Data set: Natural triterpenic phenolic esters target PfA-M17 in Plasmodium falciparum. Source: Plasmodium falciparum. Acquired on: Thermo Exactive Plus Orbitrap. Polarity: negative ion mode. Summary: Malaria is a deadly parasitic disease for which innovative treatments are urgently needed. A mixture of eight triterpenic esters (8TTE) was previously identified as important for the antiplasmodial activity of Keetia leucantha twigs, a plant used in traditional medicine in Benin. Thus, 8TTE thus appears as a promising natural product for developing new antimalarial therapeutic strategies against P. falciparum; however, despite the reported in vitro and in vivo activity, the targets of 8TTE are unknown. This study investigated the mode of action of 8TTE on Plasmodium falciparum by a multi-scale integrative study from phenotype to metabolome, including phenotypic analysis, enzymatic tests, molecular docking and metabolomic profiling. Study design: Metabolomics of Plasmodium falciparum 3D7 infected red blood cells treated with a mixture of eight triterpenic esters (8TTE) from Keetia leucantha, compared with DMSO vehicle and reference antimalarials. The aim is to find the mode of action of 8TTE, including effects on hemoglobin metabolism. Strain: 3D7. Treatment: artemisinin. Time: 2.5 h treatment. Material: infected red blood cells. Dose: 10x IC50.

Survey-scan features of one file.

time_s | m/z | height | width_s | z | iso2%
1160 | 607.431 | 4.8e5 | 6 | - | -
1160 | 720.551 | 4.8e5 | 4 | - | -
1160 | 345.201 | 4.3e5 | 3 | - | -
1160 | 706.535 | 4.1e5 | 3 | - | -
1161 | 537.389 | 4.2e6 | 4 | 1 | -
1161 | 316.248 | 2.2e6 | 5 | 1 | -
1161 | 511.373 | 1.5e6 | 7 | 1 | -
1161 | 578.415 | 1.3e6 | 4 | 1 | -
1161 | 666.468 | 1.2e6 | 4 | 1 | -
1161 | 437.337 | 9.5e5 | 11 | 1 | -
1161 | 526.420 | 9.2e5 | 5 | 1 | -
1161 | 535.374 | 5.0e5 | 7 | - | -
1161 | 368.315 | 4.9e5 | 7 | - | -
1161 | 450.321 | 4.6e5 | 3 | - | -
1161 | 542.415 | 4.3e5 | 4 | - | -
1161 | 512.368 | 4.2e5 | 3 | - | -
1161 | 577.420 | 4.1e5 | 8 | - | -
1161 | 623.426 | 4.1e5 | 4 | - | -
1161 | 304.193 | 2.5e6 | 4 | 1 | -
1161 | 509.394 | 1.8e6 | 4 | 1 | -
1161 | 583.431 | 1.7e6 | 5 | 1 | -
1161 | 553.420 | 1.7e6 | 4 | 1 | -
1161 | 520.363 | 1.4e6 | 3 | - | -
1161 | 471.342 | 9.2e5 | 4 | - | -
1161 | 350.280 | 7.9e5 | 8 | - | -
1161 | 493.363 | 6.9e5 | 7 | - | -
1161 | 551.405 | 6.0e5 | 8 | - | -
1161 | 302.232 | 5.9e5 | 7 | - | -
1161 | 481.363 | 5.7e5 | 4 | - | -
1161 | 411.249 | 5.1e5 | 35 | - | -
1161 | 291.170 | 5.1e5 | 4 | - | -
1161 | 357.191 | 4.7e5 | 7 | - | -
1161 | 652.524 | 4.1e5 | 4 | - | -
1161 | 489.353 | 4.0e5 | 2 | - | -
1162 | 266.212 | 4.0e6 | 4 | 1 | -
1162 | 293.186 | 1.5e6 | 6 | - | -
1162 | 389.256 | 8.6e5 | 5 | - | -
1162 | 503.369 | 7.0e5 | 3 | - | -
1162 | 348.199 | 6.9e5 | 4 | - | -
1162 | 395.326 | 6.6e5 | 6 | - | -
1162 | 566.415 | 5.4e5 | 4 | - | -
1162 | 303.196 | 5.4e5 | 3 | - | -
1162 | 386.217 | 5.4e5 | 11 | - | -
1162 | 267.207 | 5.1e5 | 6 | - | -
1162 | 538.420 | 4.4e5 | 4 | - | -
1162 | 453.332 | 4.4e5 | 9 | - | -
1162 | 277.191 | 4.1e5 | 55 | - | -
1162 | 596.462 | 4.0e5 | 2 | - | -
1162 | 524.405 | 3.2e6 | 3 | 1 | -
1162 | 543.400 | 1.7e6 | 4 | 1 | -
1162 | 328.248 | 1.5e6 | 5 | - | -
1162 | 369.311 | 1.1e6 | 6 | - | -
1162 | 322.201 | 8.6e5 | 16 | - | -
1162 | 388.269 | 7.8e5 | 6 | - | -
1162 | 302.188 | 6.9e5 | 4 | - | -
1162 | 409.342 | 6.2e5 | 23 | - | -
1162 | 558.410 | 4.4e5 | 3 | - | -
1163 | 317.199 | 2.3e6 | 4 | 1 | 41
1163 | 425.264 | 1.4e6 | 6 | 1 | -
1163 | 333.217 | 9.9e5 | 4 | - | -
1163 | 352.212 | 9.8e5 | 17 | - | -
1163 | 382.222 | 7.5e5 | 15 | - | -
1163 | 508.374 | 6.1e5 | 4 | - | -
1163 | 336.194 | 5.8e5 | 5 | - | -
1163 | 413.337 | 5.7e5 | 8 | - | -
1163 | 351.204 | 5.7e5 | 4 | - | -
1164 | 288.217 | 2.9e6 | 5 | 1 | -
1164 | 369.274 | 2.0e6 | 6 | 1 | -
1164 | 325.249 | 1.9e6 | 4 | 1 | -
1164 | 292.191 | 8.7e5 | 7 | - | -
1164 | 499.374 | 8.0e5 | 6 | - | -
1164 | 391.272 | 4.5e5 | 6 | - | -
1164 | 363.228 | 2.1e6 | 6 | 1 | -
1164 | 470.395 | 8.9e5 | 6 | - | -
1164 | 268.155 | 4.6e5 | 6 | - | -
1164 | 429.314 | 4.1e5 | 5 | - | -
1165 | 609.519 | 4.0e6 | 7 | 1 | -
1165 | 608.535 | 3.4e6 | 4 | 1 | -
1165 | 627.530 | 1.8e6 | 4 | 1 | -
1165 | 498.390 | 7.5e5 | 4 | - | -
1165 | 683.494 | 7.5e5 | 4 | 1 | -
1165 | 432.329 | 6.7e5 | 7 | - | -
1165 | 607.504 | 6.5e5 | 8 | - | -
1165 | 649.489 | 1.1e6 | 4 | 1 | -
1165 | 576.400 | 9.4e5 | 4 | 1 | -
1165 | 656.483 | 7.7e5 | 6 | - | -
1165 | 592.540 | 6.6e5 | 4 | - | -
1165 | 587.498 | 5.4e5 | 3 | - | -
1165 | 349.212 | 5.3e5 | 6 | - | -
1165 | 424.342 | 5.1e5 | 8 | - | -
1165 | 336.289 | 4.5e5 | 4 | - | -
1165 | 565.493 | 4.3e5 | 3 | - | -
1165 | 250.144 | 4.0e5 | 10 | - | -
1165 | 569.488 | 4.0e5 | 5 | - | -
1166 | 294.218 | 3.9e6 | 5 | 1 | -
1166 | 415.316 | 2.4e6 | 8 | 1 | -
1166 | 290.196 | 2.3e6 | 20 | 1 | -
1166 | 668.483 | 1.8e6 | 4 | 1 | -
1166 | 373.233 | 1.8e6 | 16 | 1 | -
1166 | 723.562 | 1.3e6 | 4 | 1 | -
1166 | 543.472 | 1.3e6 | 4 | 1 | -
1166 | 647.535 | 1.2e6 | 4 | 1 | -
1166 | 721.546 | 9.8e5 | 5 | 1 | -
1166 | 716.531 | 8.1e5 | 4 | 1 | -
1166 | 688.488 | 8.0e5 | 5 | 1 | -
1166 | 664.452 | 7.4e5 | 6 | - | -
1166 | 537.462 | 6.4e5 | 4 | - | -
1166 | 684.478 | 6.3e5 | 5 | - | -
1166 | 610.551 | 6.0e5 | 6 | - | -
1166 | 739.557 | 5.9e5 | 5 | - | -
1166 | 709.510 | 4.6e5 | 3 | - | -
1166 | 573.483 | 3.9e5 | 5 | - | -
1166 | 386.326 | 2.7e6 | 5 | - | -
1166 | 694.571 | 1.6e6 | 4 | 1 | -
1166 | 652.489 | 1.2e6 | 5 | 1 | -
1166 | 362.282 | 1.1e6 | 5 | - | -
1166 | 665.484 | 1.0e6 | 4 | 1 | -
1166 | 555.472 | 9.9e5 | 6 | 1 | -
1166 | 402.338 | 8.8e5 | 5 | - | -
1166 | 543.222 | 7.3e5 | 4 | - | -
1166 | 553.457 | 7.0e5 | 6 | - | -
1166 | 707.493 | 6.4e5 | 4 | - | -
1166 | 681.478 | 6.2e5 | 5 | - | -
1166 | 626.545 | 5.8e5 | 6 | - | -
1166 | 723.526 | 5.8e5 | 4 | - | -
1166 | 429.276 | 5.7e5 | 4 | - | -
1166 | 640.525 | 5.6e5 | 4 | - | -
1166 | 408.308 | 5.4e5 | 6 | - | -
1166 | 403.235 | 5.3e5 | 6 | - | -
1166 | 485.431 | 5.1e5 | 5 | - | -
1166 | 682.462 | 4.5e5 | 6 | - | -
1166 | 679.499 | 4.5e5 | 4 | - | -
1166 | 649.551 | 4.2e5 | 3 | - | -
1167 | 313.212 | 3.5e6 | 7 | 1 | -
1167 | 357.275 | 3.4e6 | 5 | 1 | -
1167 | 320.222 | 2.7e6 | 6 | 1 | -
1167 | 356.207 | 2.7e6 | 6 | 1 | -
1167 | 473.283 | 1.6e6 | 6 | 1 | -
1167 | 611.535 | 1.3e6 | 5 | 1 | -
1167 | 681.514 | 1.3e6 | 5 | 1 | -
1167 | 663.467 | 1.1e6 | 4 | 1 | -
1167 | 719.530 | 9.9e5 | 6 | 1 | -
1167 | 665.520 | 9.8e5 | 3 | - | -
1167 | 624.529 | 9.5e5 | 5 | 1 | -
1167 | 579.472 | 9.1e5 | 4 | - | -
1167 | 623.498 | 6.7e5 | 4 | - | -
1167 | 690.504 | 6.3e5 | 4 | - | -
1167 | 614.436 | 5.6e5 | 6 | - | -
1167 | 557.488 | 5.3e5 | 5 | - | -
1167 | 707.530 | 4.7e5 | 5 | - | -
1167 | 721.509 | 4.6e5 | 5 | - | -
1167 | 349.189 | 4.6e5 | 6 | - | -
1167 | 527.477 | 2.0e6 | 4 | 1 | -
1167 | 716.483 | 1.9e6 | 4 | 1 | -
1167 | 662.582 | 1.7e6 | 4 | 1 | -
1167 | 634.478 | 1.2e6 | 12 | 1 | -
1167 | 472.286 | 8.6e5 | 6 | - | -
1167 | 692.483 | 6.1e5 | 4 | - | -
1167 | 597.519 | 5.9e5 | 6 | - | -
1167 | 640.561 | 5.6e5 | 6 | - | -
1167 | 519.451 | 5.1e5 | 3 | - | -
1167 | 675.529 | 5.0e5 | 3 | - | -
1167 | 652.452 | 4.3e5 | 12 | - | -
1167 | 678.467 | 4.2e5 | 7 | - | -
1168 | 593.524 | 2.8e6 | 4 | 1 | -
1168 | 408.238 | 2.0e6 | 5 | 1 | -
1168 | 583.503 | 9.2e5 | 6 | 1 | -
1168 | 651.529 | 4.2e5 | 3 | - | -
1168 | 401.336 | 4.1e5 | 13 | - | -
1169 | 703.535 | 1.9e6 | 4 | 1 | -
1169 | 336.217 | 1.4e6 | 15 | 1 | -
1169 | 367.273 | 9.2e5 | 5 | - | -
1169 | 355.295 | 7.0e5 | 12 | - | -
1169 | 691.498 | 6.0e5 | 6 | - | -
1169 | 452.384 | 5.2e5 | 6 | - | -
1169 | 302.188 | 5.2e5 | 4 | - | -
1169 | 554.488 | 3.9e5 | 2 | - | -
1169 | 650.544 | 5.7e5 | 7 | - | -
1169 | 737.542 | 4.7e5 | 7 | - | -
1169 | 364.260 | 4.6e5 | 10 | - | -
1170 | 435.285 | 3.3e6 | 5 | 1 | -
1170 | 636.530 | 3.1e6 | 5 | 1 | -
1170 | 325.201 | 2.6e6 | 10 | 1 | -
1170 | 384.274 | 9.9e5 | 4 | - | -
1170 | 263.212 | 8.7e5 | 4 | - | -
1170 | 354.264 | 8.1e5 | 9 | - | -
1170 | 624.457 | 6.9e5 | 13 | - | -
1170 | 318.208 | 5.7e5 | 4 | - | -
1170 | 526.384 | 5.2e5 | 16 | - | -
1170 | 400.316 | 4.5e5 | 4 | - | -
1170 | 566.415 | 3.4e6 | 3 | 1 | -
1170 | 323.233 | 3.0e6 | 6 | 1 | -
1170 | 622.441 | 9.8e5 | 7 | 1 | -
1170 | 634.441 | 8.2e5 | 3 | - | -
1170 | 537.400 | 7.5e5 | 3 | - | -
1170 | 359.210 | 6.5e5 | 4 | - | -
1170 | 431.311 | 6.4e5 | 17 | - | -
1170 | 552.400 | 5.7e5 | 7 | - | -
1170 | 523.410 | 5.6e5 | 7 | - | -
1170 | 594.409 | 5.4e5 | 16 | - | -
